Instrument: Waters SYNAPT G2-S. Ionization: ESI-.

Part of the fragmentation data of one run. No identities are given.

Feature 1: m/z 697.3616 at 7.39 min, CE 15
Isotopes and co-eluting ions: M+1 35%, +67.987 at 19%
m/z, INTENSITY
697.3598, 999
461.3021, 589
330.9976, 481
392.8004, 469
532.2305, 421
379.1591, 385
584.1035, 372
392.2892, 360
543.1343, 349
684.7383, 349
692.5106, 337
354.1763, 324
351.1873, 312
654.3589, 312

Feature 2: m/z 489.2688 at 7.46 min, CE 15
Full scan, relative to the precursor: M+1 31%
m/z, INTENSITY
489.2661, 999
163.1132, 545
427.2750, 534
273.1468, 500
287.0957, 412
473.2245, 412
443.2363, 389
314.2412, 378
313.2369, 356
113.0256, 345
279.1554, 345
180.0714, 334
219.1705, 334
342.9562, 334

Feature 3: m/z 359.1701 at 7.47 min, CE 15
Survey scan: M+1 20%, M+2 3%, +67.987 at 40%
m/z, INTENSITY
235.1697, 999
185.1575, 496
231.0976, 486
291.1568, 448
233.1527, 324
270.0876, 305
317.0830, 267
201.0528, 248
225.1053, 229
155.8846, 200
298.1134, 200
100.9337, 181
207.1009, 162
295.2269, 162

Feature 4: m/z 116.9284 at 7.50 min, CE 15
m/z, INTENSITY
99.9289, 999
116.9282, 746
75.3135, 416
65.4098, 230

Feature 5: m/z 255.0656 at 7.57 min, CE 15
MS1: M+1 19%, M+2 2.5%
m/z, INTENSITY
130.0889, 999
210.0381, 833
149.9048, 620
255.0674, 560
221.8793, 530
135.0437, 500
102.9566, 424
107.0117, 343
131.0936, 333
236.2406, 272
207.0503, 242
213.0591, 242
239.1629, 242
210.8809, 227

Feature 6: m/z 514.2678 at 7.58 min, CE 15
m/z, INTENSITY
433.3140, 999
432.3101, 411
434.3165, 380
514.2753, 362
435.3242, 93
389.3281, 86
337.2395, 66
388.3200, 60
344.1392, 47
74.0248, 33
434.3373, 32
395.2433, 31
434.2929, 26
242.9425, 25

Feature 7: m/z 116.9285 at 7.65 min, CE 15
m/z, INTENSITY
99.9263, 999
116.9270, 379
100.9246, 255
101.1235, 124

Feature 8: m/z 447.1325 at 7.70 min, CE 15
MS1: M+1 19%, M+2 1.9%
m/z, INTENSITY
447.1324, 999
174.9545, 201
431.1032, 139
403.2413, 121
239.1291, 114
190.0846, 111
205.1574, 104
405.0533, 104
243.8829, 100
381.1119, 100
247.8145, 90
159.8921, 87
266.8812, 87
157.9161, 83

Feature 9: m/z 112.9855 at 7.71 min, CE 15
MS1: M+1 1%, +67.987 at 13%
m/z, INTENSITY
99.9259, 999

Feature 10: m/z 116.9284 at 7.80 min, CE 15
m/z, INTENSITY
99.9255, 999
100.9295, 57

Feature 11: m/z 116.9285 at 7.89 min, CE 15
m/z, INTENSITY
99.9264, 999
116.9290, 279
72.0523, 202
70.2781, 180
100.4254, 156

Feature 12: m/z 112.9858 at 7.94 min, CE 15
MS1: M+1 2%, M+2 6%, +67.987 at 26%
m/z, INTENSITY
99.9247, 999
62.1045, 82
97.9299, 82
98.7595, 82

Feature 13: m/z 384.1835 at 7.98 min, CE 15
m/z, INTENSITY
116.9303, 999
174.9541, 626
316.2548, 506
204.8545, 466
112.9854, 453
271.1288, 453
298.2021, 373
120.0564, 333
177.1664, 333
331.2524, 253
358.0450, 253
193.0652, 240
357.1262, 240
369.2664, 240

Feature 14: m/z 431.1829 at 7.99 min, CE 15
m/z, INTENSITY
388.2621, 999
294.1787, 350
128.9320, 256
388.2514, 253

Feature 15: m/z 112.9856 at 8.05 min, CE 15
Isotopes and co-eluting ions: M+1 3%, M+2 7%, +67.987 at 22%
m/z, INTENSITY
99.9263, 999
54.4697, 134
68.9136, 97

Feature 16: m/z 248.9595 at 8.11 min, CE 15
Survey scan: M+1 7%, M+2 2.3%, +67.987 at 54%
m/z, INTENSITY
232.0063, 999
146.0239, 792

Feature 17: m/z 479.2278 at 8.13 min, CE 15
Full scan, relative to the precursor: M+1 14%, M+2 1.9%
m/z, INTENSITY
399.0477, 999
176.9281, 862
236.8429, 548
297.1219, 548
204.9343, 529
353.1200, 431
232.8328, 410
320.7666, 372
297.8159, 353
299.1625, 353
361.2073, 353
85.0296, 333
207.8457, 333
146.9216, 313

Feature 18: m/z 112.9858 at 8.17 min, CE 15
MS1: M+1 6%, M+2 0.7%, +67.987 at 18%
m/z, INTENSITY
99.9274, 999
97.9317, 911
99.9240, 484

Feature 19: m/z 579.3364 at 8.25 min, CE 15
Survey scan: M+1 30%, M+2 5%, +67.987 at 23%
m/z, INTENSITY
143.0361, 999
254.0894, 782
337.8629, 521
492.6711, 478
221.0675, 456
367.7423, 456
558.6493, 456
132.9064, 413
301.1734, 413
188.8542, 368
132.0364, 348
327.8723, 348
579.3371, 328
184.1064, 326

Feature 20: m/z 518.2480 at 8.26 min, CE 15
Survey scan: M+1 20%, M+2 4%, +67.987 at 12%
m/z, INTENSITY
450.2642, 999
325.1936, 777
216.8321, 666
253.0804, 599
68.9966, 577
473.2731, 533
59.0139, 488
255.2276, 488
398.0784, 488
453.2277, 466
187.0053, 422
206.8948, 422
317.0217, 422
393.0896, 422

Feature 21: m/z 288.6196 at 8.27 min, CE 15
m/z, INTENSITY
149.9828, 999
188.0198, 787
100.9315, 666
245.1169, 575
182.7854, 545
159.8950, 544

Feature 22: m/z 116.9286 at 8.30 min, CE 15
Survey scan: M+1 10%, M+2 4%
m/z, INTENSITY
99.9260, 999
116.9291, 425
100.1182, 383
92.3299, 183

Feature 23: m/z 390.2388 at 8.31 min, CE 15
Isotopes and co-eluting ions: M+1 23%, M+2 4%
m/z, INTENSITY
325.1845, 999
390.2399, 536
248.1052, 201
326.1853, 201
265.1768, 153
265.0907, 147
339.1022, 144
314.1491, 131
274.7339, 109
335.2474, 105
183.0109, 103
316.1578, 96
154.9448, 89
151.8654, 86

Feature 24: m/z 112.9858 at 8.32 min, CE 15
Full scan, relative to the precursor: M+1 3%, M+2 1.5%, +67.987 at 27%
m/z, INTENSITY
99.9261, 999
101.4490, 105
51.8690, 93

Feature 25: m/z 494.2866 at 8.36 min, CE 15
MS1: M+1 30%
m/z, INTENSITY
138.9116, 999
155.0006, 950
85.9482, 878
181.2206, 707
276.8816, 682
276.0545, 658
187.0977, 634
330.7755, 634
139.0771, 609
88.9325, 585
188.0079, 536
353.2107, 536
403.1420, 512
306.7313, 414

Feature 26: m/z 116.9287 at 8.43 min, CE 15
m/z, INTENSITY
99.9256, 999
96.1236, 160
63.0263, 113
101.9227, 107
116.9297, 107

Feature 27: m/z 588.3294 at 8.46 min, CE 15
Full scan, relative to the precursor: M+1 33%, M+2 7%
m/z, INTENSITY
112.9878, 999
300.8139, 586
401.3170, 543
300.0529, 521
313.0413, 521
273.8271, 500
304.2412, 478
173.9551, 456
265.1244, 456
334.8062, 456
220.8591, 434
385.1735, 434
190.9326, 413
303.2359, 413

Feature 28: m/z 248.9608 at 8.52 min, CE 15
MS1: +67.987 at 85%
m/z, INTENSITY
96.9594, 999
112.9861, 964
116.9279, 827
214.8759, 723
167.8620, 655
181.0327, 655

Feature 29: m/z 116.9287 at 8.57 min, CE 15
m/z, INTENSITY
99.9275, 999
99.9238, 758
116.9275, 511
100.9260, 268
92.9923, 207

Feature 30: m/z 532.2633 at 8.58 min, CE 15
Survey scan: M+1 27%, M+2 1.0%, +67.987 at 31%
m/z, INTENSITY
267.2321, 999
464.2791, 860
58.9430, 535
146.9264, 442
395.1847, 325
133.0493, 324
261.8346, 314
417.6799, 290
267.2390, 280
276.1589, 267
246.8381, 244
102.9326, 221
172.0209, 209
271.0571, 209

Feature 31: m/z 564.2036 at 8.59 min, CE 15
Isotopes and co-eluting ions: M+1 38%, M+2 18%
m/z, INTENSITY
505.3050, 999
316.7884, 973
384.7956, 743
279.2324, 717
152.9939, 487
130.9145, 461
252.8409, 435
290.7838, 433
183.8540, 384
249.0737, 384
400.7578, 384

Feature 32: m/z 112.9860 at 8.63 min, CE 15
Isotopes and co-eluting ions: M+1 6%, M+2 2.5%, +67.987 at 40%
m/z, INTENSITY
99.9249, 999
52.5902, 519
101.1259, 380

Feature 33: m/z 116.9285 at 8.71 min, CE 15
m/z, INTENSITY
99.9256, 999
116.9287, 939
100.9230, 493
100.1376, 378

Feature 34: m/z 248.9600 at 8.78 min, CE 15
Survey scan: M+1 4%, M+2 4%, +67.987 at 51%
m/z, INTENSITY
159.8875, 999
232.8289, 666
181.1068, 619
145.8946, 500
207.1729, 428

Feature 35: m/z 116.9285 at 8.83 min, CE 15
m/z, INTENSITY
99.9257, 999
116.9273, 256
55.2365, 95

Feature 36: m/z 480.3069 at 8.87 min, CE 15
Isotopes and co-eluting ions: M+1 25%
m/z, INTENSITY
282.2564, 999
274.2853, 289
283.2492, 277
283.2578, 191
257.2366, 142
96.9622, 137
152.9956, 137
216.8926, 137
389.1870, 137
282.8973, 117
439.2173, 117
275.7785, 107
281.2479, 106
173.9953, 101

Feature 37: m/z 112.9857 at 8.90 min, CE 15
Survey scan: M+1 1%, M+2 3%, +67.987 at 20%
m/z, INTENSITY
99.9284, 999
95.0098, 729
88.0478, 456
66.6493, 432

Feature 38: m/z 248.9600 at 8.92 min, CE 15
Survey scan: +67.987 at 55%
m/z, INTENSITY
205.1593, 999
116.9265, 929
234.9387, 465
195.0786, 349

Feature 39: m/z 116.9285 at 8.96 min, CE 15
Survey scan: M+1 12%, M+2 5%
m/z, INTENSITY
99.9276, 999
60.7622, 370
78.7280, 282
100.9251, 256
116.9300, 205
60.7945, 198

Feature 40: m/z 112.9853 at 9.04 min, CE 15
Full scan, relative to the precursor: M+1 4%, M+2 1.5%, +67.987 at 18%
m/z, INTENSITY
99.9257, 999
80.8374, 132

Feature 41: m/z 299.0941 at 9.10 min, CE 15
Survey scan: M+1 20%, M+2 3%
m/z, INTENSITY
297.2472, 999
169.1586, 811
174.0355, 773
268.0078, 698
95.9374, 603
118.9277, 585
198.0314, 453
153.1273, 396
126.9482, 358
139.1010, 358
281.2394, 339
99.9272, 302
183.0126, 264

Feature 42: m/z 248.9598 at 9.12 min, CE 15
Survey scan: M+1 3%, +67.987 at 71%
m/z, INTENSITY
205.1600, 999
189.1211, 245
232.8320, 235
161.0844, 144
232.8250, 129

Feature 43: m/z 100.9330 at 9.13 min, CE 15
m/z, INTENSITY
99.9278, 999

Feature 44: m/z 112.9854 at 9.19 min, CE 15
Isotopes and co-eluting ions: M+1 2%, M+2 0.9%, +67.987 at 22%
m/z, INTENSITY
99.9280, 999
97.9313, 666
105.4682, 366

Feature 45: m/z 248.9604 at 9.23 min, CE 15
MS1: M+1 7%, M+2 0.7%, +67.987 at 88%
m/z, INTENSITY
112.9842, 999
122.0327, 894
107.0302, 789
95.0114, 782
94.9165, 710
213.2377, 473
210.1023, 421

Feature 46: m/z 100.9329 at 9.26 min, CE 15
m/z, INTENSITY
100.9333, 999

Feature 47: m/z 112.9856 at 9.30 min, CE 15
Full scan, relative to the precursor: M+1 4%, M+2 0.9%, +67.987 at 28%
m/z, INTENSITY
99.9251, 999

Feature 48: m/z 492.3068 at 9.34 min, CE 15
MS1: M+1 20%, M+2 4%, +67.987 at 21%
m/z, INTENSITY
178.9203, 999
210.8852, 979
296.2673, 877
359.1177, 754
187.0398, 693
130.9357, 652
232.8290, 591
206.9866, 571
162.9083, 550
288.8482, 550
310.9774, 550
357.2930, 550
206.9001, 543
295.2593, 530

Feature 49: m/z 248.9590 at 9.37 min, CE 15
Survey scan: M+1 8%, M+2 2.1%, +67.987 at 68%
m/z, INTENSITY
112.9841, 999
221.0789, 908
234.0192, 636
233.8341, 613
171.0798, 590
194.0596, 500
222.1569, 500
159.8920, 477
89.9950, 452

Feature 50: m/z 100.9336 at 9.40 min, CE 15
m/z, INTENSITY
100.9348, 999
99.9257, 768

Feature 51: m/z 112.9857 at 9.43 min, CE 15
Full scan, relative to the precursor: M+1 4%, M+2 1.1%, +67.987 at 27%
m/z, INTENSITY
99.9271, 999
100.0786, 323

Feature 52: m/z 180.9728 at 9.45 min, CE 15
m/z, INTENSITY
105.9626, 999
51.6082, 621
99.9256, 486
121.0307, 405

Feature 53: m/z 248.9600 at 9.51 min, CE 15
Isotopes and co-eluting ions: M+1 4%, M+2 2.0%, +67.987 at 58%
m/z, INTENSITY
231.0024, 999
214.8401, 823
224.0467, 529
169.2141, 470

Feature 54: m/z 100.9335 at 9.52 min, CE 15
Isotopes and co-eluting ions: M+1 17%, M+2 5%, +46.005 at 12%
m/z, INTENSITY
66.0680, 999

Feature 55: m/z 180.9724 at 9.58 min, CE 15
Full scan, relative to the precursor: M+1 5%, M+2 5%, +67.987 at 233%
m/z, INTENSITY
115.1276, 999
69.8590, 701
53.0250, 638

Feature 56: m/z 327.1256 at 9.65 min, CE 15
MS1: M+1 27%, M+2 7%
m/z, INTENSITY
116.9281, 999
100.9346, 387
117.9267, 173
91.9354, 156
116.9334, 149
281.0508, 139
105.0538, 126
117.0617, 126
309.7951, 126
101.9351, 122
284.1453, 118
102.9311, 105
169.1133, 101
287.1566, 101

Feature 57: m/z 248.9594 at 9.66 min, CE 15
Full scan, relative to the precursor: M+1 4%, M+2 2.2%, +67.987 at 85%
m/z, INTENSITY
208.0627, 999
112.9842, 640
203.9326, 640
205.1578, 615
232.8260, 487
203.1073, 485
210.0554, 461

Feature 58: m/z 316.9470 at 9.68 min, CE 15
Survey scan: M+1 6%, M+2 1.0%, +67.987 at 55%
m/z, INTENSITY
116.9297, 999
61.9888, 636
112.9846, 337
142.9244, 318
144.9255, 318
120.1296, 307
160.0525, 250
199.8546, 238
138.9059, 159
112.9881, 109

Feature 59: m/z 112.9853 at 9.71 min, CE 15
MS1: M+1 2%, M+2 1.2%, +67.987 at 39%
m/z, INTENSITY
99.9263, 999
97.9316, 156
82.6157, 127

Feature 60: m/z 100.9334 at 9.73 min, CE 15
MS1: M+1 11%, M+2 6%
m/z, INTENSITY
100.9340, 999
100.0216, 480
100.9941, 440

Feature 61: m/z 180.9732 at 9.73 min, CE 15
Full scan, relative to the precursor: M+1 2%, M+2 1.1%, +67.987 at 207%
m/z, INTENSITY
155.0365, 999
123.0091, 910

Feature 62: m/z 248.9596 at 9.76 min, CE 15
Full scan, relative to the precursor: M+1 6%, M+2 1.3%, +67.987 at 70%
m/z, INTENSITY
99.9279, 999
181.0281, 749
185.9649, 392
144.9061, 339
114.9360, 268
136.8943, 268
224.0514, 268
235.0146, 268

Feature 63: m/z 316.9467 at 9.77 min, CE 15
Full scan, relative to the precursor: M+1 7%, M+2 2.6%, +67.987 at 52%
m/z, INTENSITY
137.0614, 999
112.9868, 830
95.9022, 811
188.1395, 406
161.9497, 339
130.9569, 335
158.9314, 335
184.8557, 322
92.9219, 305
100.9338, 254

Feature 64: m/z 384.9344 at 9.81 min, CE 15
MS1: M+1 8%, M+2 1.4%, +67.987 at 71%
m/z, INTENSITY
176.8985, 999
318.0296, 906
112.9840, 813
303.0970, 743
69.0318, 696
366.7141, 627
318.9687, 604
199.8519, 488
338.7864, 488
116.9276, 465
118.9296, 441
181.0514, 441
113.1154, 418
283.2594, 418

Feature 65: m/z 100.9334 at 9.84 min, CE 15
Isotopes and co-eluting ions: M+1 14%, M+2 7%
m/z, INTENSITY
83.9324, 999
100.9347, 751
83.9290, 412

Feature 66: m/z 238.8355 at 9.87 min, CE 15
m/z, INTENSITY
238.8352, 999
115.9190, 579
115.9234, 417
136.0312, 260
116.1428, 252
176.8951, 212
150.0594, 205
99.9277, 156
116.9810, 150

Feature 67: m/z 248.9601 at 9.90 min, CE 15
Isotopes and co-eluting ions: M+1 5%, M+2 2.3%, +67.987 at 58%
m/z, INTENSITY
137.0274, 999
192.8273, 733
224.7731, 699
91.0193, 599
133.0126, 533
187.1938, 533

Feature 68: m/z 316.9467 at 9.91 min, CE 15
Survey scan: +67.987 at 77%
m/z, INTENSITY
117.9286, 999
112.9874, 874
84.9907, 724
116.9284, 624
171.2235, 624
117.9853, 599
131.9475, 475
187.0616, 475
196.0576, 475
265.1184, 450
218.0158, 425

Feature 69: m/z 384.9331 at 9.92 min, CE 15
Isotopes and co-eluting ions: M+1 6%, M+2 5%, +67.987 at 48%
m/z, INTENSITY
112.9856, 999
116.9294, 953
162.9090, 678
136.9070, 549
99.9539, 436
92.9219, 371
274.8800, 371
138.9062, 323
227.9853, 307
186.2131, 291
319.1162, 291
144.9610, 258
370.2392, 258
206.8996, 242

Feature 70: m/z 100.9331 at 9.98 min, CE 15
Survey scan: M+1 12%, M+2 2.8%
m/z, INTENSITY
100.9293, 999
83.9301, 962
100.9355, 626

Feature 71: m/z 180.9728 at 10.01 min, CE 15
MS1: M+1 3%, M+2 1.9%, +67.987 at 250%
m/z, INTENSITY
123.0710, 999

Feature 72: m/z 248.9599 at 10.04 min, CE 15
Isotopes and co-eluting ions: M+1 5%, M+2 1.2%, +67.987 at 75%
m/z, INTENSITY
116.9294, 999
211.0725, 580
131.0354, 548
148.0264, 536

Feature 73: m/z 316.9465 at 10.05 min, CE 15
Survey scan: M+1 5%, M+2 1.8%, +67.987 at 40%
m/z, INTENSITY
112.9868, 999
116.9270, 284
252.0939, 199
232.9957, 181
184.1367, 175
216.9908, 157
242.9982, 139
230.9968, 127
174.0644, 115
157.0490, 109
86.0429, 100
162.9079, 97
76.9187, 91

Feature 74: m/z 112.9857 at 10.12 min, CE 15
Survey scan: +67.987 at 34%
m/z, INTENSITY
69.4549, 999
99.0828, 799

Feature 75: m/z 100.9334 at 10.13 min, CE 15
m/z, INTENSITY
86.0430, 999
85.9298, 384
83.9313, 384

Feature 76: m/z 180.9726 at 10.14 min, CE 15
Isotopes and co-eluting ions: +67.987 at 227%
m/z, INTENSITY
113.0004, 999
113.0633, 937
154.9440, 863
119.0505, 681
129.8773, 636

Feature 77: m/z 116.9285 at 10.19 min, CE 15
m/z, INTENSITY
99.9268, 999
100.9270, 502
116.9284, 469
93.9077, 384
100.9225, 350

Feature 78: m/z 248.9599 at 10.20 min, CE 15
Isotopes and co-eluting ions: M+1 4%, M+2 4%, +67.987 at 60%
m/z, INTENSITY
117.9502, 999
101.9320, 908
183.0674, 726
83.4272, 681
169.2858, 681

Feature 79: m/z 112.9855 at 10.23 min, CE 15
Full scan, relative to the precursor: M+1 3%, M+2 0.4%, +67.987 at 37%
m/z, INTENSITY
99.9240, 999
99.9276, 299

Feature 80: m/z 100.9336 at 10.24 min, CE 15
m/z, INTENSITY
100.9339, 999
77.8465, 548

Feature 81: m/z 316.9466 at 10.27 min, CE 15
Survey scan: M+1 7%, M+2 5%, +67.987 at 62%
m/z, INTENSITY
116.9314, 999
137.0363, 899
112.9885, 755
207.1023, 699
184.0578, 649
211.0758, 649
180.9704, 624
134.8965, 575
213.9740, 549
167.1051, 350
112.9846, 270

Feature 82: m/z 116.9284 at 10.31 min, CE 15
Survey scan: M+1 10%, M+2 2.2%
m/z, INTENSITY
99.9263, 999
116.9284, 343
100.9251, 255
83.9299, 73

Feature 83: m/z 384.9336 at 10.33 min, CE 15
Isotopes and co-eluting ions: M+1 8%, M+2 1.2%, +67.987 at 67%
m/z, INTENSITY
112.9850, 999
357.0723, 926
254.9765, 418
212.0980, 400
116.9289, 363
151.0049, 363
196.9915, 345
343.0497, 345
343.1631, 345
182.9414, 309
316.2560, 309
355.1345, 309
92.9081, 272
136.8936, 272

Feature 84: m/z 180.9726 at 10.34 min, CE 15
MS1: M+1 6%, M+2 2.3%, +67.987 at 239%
m/z, INTENSITY
140.9389, 999

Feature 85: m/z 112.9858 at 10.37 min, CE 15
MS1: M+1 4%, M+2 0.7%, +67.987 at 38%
m/z, INTENSITY
99.9239, 999
99.9275, 945

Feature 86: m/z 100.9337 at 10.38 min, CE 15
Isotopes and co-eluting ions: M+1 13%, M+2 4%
m/z, INTENSITY
74.3906, 999

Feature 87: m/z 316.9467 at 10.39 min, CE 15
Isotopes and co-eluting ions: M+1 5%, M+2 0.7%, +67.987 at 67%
m/z, INTENSITY
59.9337, 999
275.0716, 725
250.0847, 588
303.2327, 588
112.9829, 568
189.0511, 470
275.1992, 431
211.0595, 372
280.1807, 372
270.0737, 353
85.0635, 294
117.9140, 294
298.8370, 274

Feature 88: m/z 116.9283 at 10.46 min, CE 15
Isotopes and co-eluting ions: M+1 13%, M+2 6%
m/z, INTENSITY
99.9264, 999
100.9281, 825
100.9253, 407

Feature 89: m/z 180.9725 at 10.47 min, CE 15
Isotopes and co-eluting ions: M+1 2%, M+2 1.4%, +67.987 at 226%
m/z, INTENSITY
119.0483, 999

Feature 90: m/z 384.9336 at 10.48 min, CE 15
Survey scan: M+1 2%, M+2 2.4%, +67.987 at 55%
m/z, INTENSITY
112.9823, 999
255.2303, 755
296.1956, 578
133.0649, 533
244.8866, 466
251.9850, 466
234.0255, 444
301.0423, 444
249.1598, 422
143.8973, 378

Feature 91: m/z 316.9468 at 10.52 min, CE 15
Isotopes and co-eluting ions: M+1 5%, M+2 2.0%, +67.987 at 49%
m/z, INTENSITY
112.9853, 999
184.8555, 614
271.2279, 485
251.1008, 457
178.9677, 357
86.0574, 271
